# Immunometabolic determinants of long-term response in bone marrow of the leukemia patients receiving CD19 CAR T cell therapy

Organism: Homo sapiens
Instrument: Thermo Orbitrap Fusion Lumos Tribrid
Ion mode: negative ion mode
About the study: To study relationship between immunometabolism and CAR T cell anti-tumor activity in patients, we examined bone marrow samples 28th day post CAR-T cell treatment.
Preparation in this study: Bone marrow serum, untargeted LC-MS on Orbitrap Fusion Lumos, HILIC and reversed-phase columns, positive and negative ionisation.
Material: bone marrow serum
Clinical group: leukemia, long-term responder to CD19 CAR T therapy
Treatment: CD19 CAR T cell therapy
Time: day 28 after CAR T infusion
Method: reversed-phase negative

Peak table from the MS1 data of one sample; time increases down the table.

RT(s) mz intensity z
82 157.863 2.0e6 -
82 146.046 1.9e6 -
82 268.031 1.5e6 1
82 125.873 1.4e6 1
82 159.860 1.3e6 -
83 112.986 2.4e6 1
86 243.062 5.6e6 1
86 218.817 2.9e6 -
86 220.814 2.9e6 1
87 205.840 3.2e6 -
87 207.837 3.1e6 1
87 198.936 2.2e6 -
87 215.869 1.4e6 -
87 235.926 1.5e6 1
87 257.819 1.2e6 -
88 224.980 1.8e6 -
88 154.062 1.2e6 -
88 357.031 1.3e7 1
89 335.049 9.3e7 1
89 940.183 5.3e6 1
89 938.182 4.4e6 1
89 266.946 4.1e6 -
89 937.182 2.6e6 -
89 124.015 1.8e6 -
89 167.021 3.0e8 1
89 604.127 6.5e7 1
89 602.125 5.3e7 -
89 603.127 4.6e7 -
89 601.126 3.4e7 -
89 772.155 1.9e7 1
89 770.153 1.5e7 -
89 771.155 1.4e7 -
89 769.154 9.4e6 -
89 600.124 4.8e6 -
89 168.018 3.6e6 1
89 173.987 3.5e6 -
89 119.035 2.2e6 1
89 183.016 1.9e6 -
89 1209.261 1.5e6 -
89 768.152 1.4e6 -
89 1206.258 1.3e6 -
90 135.031 2.2e7 1
90 391.001 3.5e6 1
90 145.014 2.6e6 -
90 399.996 1.5e6 1
91 133.051 1.5e6 -
91 716.141 1.4e6 1
91 714.139 1.3e6 -
91 231.968 8.7e6 1
91 313.005 7.4e6 1
91 243.968 2.6e6 1
91 242.979 1.9e6 1
92 201.038 7.1e6 1
92 268.978 4.6e6 1
92 334.987 3.3e6 1
92 213.889 2.5e6 -
92 215.886 1.6e6 -
92 157.012 1.6e6 1
92 157.863 1.4e6 -
92 197.808 3.8e6 -
92 195.811 3.2e6 -
92 199.805 1.9e6 -
92 146.983 1.5e6 -
93 116.929 4.5e6 -
94 328.993 2.8e6 1
95 196.048 4.7e6 -
95 114.028 1.8e6 1
95 444.009 1.8e6 1
95 185.057 1.6e6 1
95 113.021 1.6e6 -
95 283.933 1.5e6 -
95 197.049 1.5e6 1
97 195.045 6.9e7 -
97 413.079 3.5e6 -
97 409.054 2.8e6 1
97 293.962 2.3e6 -
97 194.039 2.1e6 -
97 111.009 1.7e6 -
97 439.984 1.6e6 1
97 435.014 1.6e6 -
97 191.020 2.8e7 1
97 151.026 1.2e7 1
97 430.989 1.3e6 1
100 128.035 7.9e7 1
100 243.062 8.5e6 1
100 372.105 8.3e6 1
100 279.039 6.0e6 1
100 279.060 5.1e6 1
100 180.067 2.1e6 1
100 289.068 1.7e6 -
100 346.069 1.4e6 1
100 185.994 1.3e6 -
100 357.055 2.5e6 1
101 112.986 1.4e8 1
101 226.979 4.5e6 -
101 288.877 1.8e6 1
101 248.960 4.0e6 1
104 198.936 3.6e6 -
104 235.926 1.7e6 1
104 112.988 1.4e6 -
